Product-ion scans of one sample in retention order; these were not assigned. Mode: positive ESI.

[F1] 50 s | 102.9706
strong (>30%): 84.960 88.022 97.029
medium (5-30%): 85.992 102.969

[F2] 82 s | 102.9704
strong (>30%): 84.960 88.023 97.027 102.969
medium (5-30%): 84.988

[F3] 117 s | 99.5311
strong (>30%): 88.024 97.026
medium (5-30%): 74.973 79.019 96.013

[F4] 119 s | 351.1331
strong (>30%): 263.077 351.137
medium (5-30%): 174.985 219.054 236.859 237.063 256.836 272.895 279.881 281.089 311.180 321.888 332.392 339.902

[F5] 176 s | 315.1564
strong (>30%): 315.156
medium (5-30%): 233.069 251.078 277.098 293.143
weak (<5%): 183.078 189.043 205.092 207.053 218.099 227.101 240.109 262.125 271.128

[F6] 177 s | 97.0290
strong (>30%): 78.997

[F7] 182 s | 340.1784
strong (>30%): 340.177
weak (<5%): 131.074 134.086 193.087 221.068 234.861 241.942 282.888 291.863 297.104 298.928 311.171 321.389 338.664

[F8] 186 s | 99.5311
strong (>30%): 88.026 90.525 99.533
weak (<5%): 82.318 88.199

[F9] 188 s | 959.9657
strong (>30%): 959.965
medium (5-30%): 357.910 519.805 583.342 640.454 683.750 684.945 746.662 799.930 811.107 844.605 860.646 862.176 862.989

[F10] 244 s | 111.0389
strong (>30%): 87.003 96.010 97.025
medium (5-30%): 94.921

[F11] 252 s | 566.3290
strong (>30%): 117.092 158.093 189.043 268.159 458.833 459.818 479.066 510.770 525.286 526.862 546.603 546.935 551.086 559.768

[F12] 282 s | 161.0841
strong (>30%): 97.969 129.063 133.957 143.996 145.019
medium (5-30%): 88.949 102.970 111.882 127.127 138.987

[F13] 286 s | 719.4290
strong (>30%): 717.453 719.430
medium (5-30%): 104.078 341.219 457.074 536.822 540.311 549.312 570.108 614.937 623.349 633.717 716.416 716.949

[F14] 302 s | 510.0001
strong (>30%): 103.076 133.088 147.101 177.117 180.104 187.113 223.147 233.130 321.939 422.158 480.478 498.492 506.806 507.503

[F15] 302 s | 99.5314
strong (>30%): 79.018 88.023 97.027
medium (5-30%): 80.991

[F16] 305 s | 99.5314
strong (>30%): 79.019 88.024 97.027
medium (5-30%): 97.885

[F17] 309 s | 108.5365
strong (>30%): 88.021 89.960 89.977 96.008 97.029

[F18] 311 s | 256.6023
strong (>30%): 135.079 169.050 236.091 245.097 254.093
medium (5-30%): 107.088 154.999 158.994 178.059 200.936 227.080 233.047 243.938 254.953

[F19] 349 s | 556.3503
strong (>30%): 556.354
medium (5-30%): 172.108 521.790 553.351
weak (<5%): 179.118 296.196 348.135 364.214 371.221 423.876 427.919 539.264 540.790 553.849

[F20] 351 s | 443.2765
strong (>30%): 443.276
medium (5-30%): 124.999 179.064 207.074 241.985 257.245 275.086 299.197 351.131 397.865 403.188 423.173 423.755 441.269

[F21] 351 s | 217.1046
strong (>30%): 217.103
medium (5-30%): 135.059 137.031 174.935 192.963
weak (<5%): 160.874 175.036 196.813

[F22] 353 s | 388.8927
strong (>30%): 292.900 314.380 323.185 328.922 334.874 352.139 352.865 368.880 369.087 369.146 370.891 387.153 387.247 388.895

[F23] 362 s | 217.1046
strong (>30%): 217.104
medium (5-30%): 149.017 156.045 167.036 171.032 185.047 204.979
weak (<5%): 135.885 156.929 174.902

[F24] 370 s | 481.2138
strong (>30%): 481.216
medium (5-30%): 243.163 250.179 261.169 287.190 323.010 330.990 375.243 401.248 404.878 409.185 419.267 431.856 455.496

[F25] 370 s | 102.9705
strong (>30%): 84.961
medium (5-30%): 102.972

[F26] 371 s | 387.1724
strong (>30%): 369.162 387.172
medium (5-30%): 136.923 154.936 172.947 189.113 190.949 208.965 300.898 333.847 351.158 370.161 371.157 385.470

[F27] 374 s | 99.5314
strong (>30%): 88.025 97.030
medium (5-30%): 79.016 81.011 92.985

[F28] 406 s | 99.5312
strong (>30%): 88.022 97.027
medium (5-30%): 79.020 81.071
weak (<5%): 78.026

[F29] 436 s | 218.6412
strong (>30%): 167.024 217.108
medium (5-30%): 93.071 98.979 109.101 112.991 116.115 121.100 149.015 168.020 169.026 185.038 207.132 216.145

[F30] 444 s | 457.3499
strong (>30%): 455.335 457.347
medium (5-30%): 210.956 249.009 269.242 338.897 345.200 349.243 360.862 397.817
weak (<5%): 345.230 401.901 407.773 435.266

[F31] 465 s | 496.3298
strong (>30%): 496.329
medium (5-30%): 493.320
weak (<5%): 89.057 117.109 262.125 266.947 300.218 371.236 429.091 431.835 435.221 481.250 485.333 494.340

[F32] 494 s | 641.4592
strong (>30%): 641.459
weak (<5%): 185.987 201.005 235.132 243.144 269.253 365.234 460.805 478.320 488.283 523.774 538.469 558.757 596.745

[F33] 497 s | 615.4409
strong (>30%): 515.355 615.450
medium (5-30%): 167.070 186.045 227.128 263.243 303.185 421.334 453.812 457.338 473.347 489.333 532.358 582.709

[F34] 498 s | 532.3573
strong (>30%): 532.361
medium (5-30%): 90.975 141.166 209.188 214.988 257.213 310.030 391.826 458.879 485.346 525.295 529.244 529.403 530.434

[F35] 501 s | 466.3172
strong (>30%): 466.317
medium (5-30%): 131.071 198.863 224.074 300.893 340.845 376.804 383.839 400.817 413.267 463.305 464.279
weak (<5%): 277.868 399.788

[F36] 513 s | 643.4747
strong (>30%): 643.479
medium (5-30%): 101.061 113.132 173.142 185.022 575.304
weak (<5%): 227.200 281.253 359.139 387.255 496.321 543.406 574.499 603.440

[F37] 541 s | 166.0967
strong (>30%): 124.085 166.095
medium (5-30%): 96.922 103.033 123.962
weak (<5%): 88.934

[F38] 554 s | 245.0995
strong (>30%): 245.100
medium (5-30%): 107.968 124.085 159.092 206.217
weak (<5%): 119.930 141.962 186.996 210.037

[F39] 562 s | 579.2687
strong (>30%): 164.920
medium (5-30%): 90.985 142.940 160.947 210.923 262.900 511.285
weak (<5%): 228.884 239.141 299.191 352.825 361.278 401.194 486.293

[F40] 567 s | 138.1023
strong (>30%): 138.105
medium (5-30%): 97.076

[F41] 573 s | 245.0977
strong (>30%): 245.100
medium (5-30%): 176.119 208.138
weak (<5%): 170.805 216.990

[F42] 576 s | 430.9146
strong (>30%): 226.954 429.320
medium (5-30%): 90.977 158.963 206.121 294.985 303.302 322.873 368.868 383.965 428.248 429.112 429.220 429.279

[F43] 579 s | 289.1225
strong (>30%): 289.122
medium (5-30%): 179.210 219.854 263.954 287.148

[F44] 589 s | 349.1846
strong (>30%): 349.182
medium (5-30%): 152.073 262.889 266.077 347.171 347.208
weak (<5%): 192.891

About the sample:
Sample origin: Homo sapiens
Instrument: maXis
Method: C18 reverse phase, ESI positive, maXis
Material: facial skin swab
Clinical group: healthy
Extract: ethanol-water 1:1
Project: Shiseido skin samples
Keywords: skin, beauty products
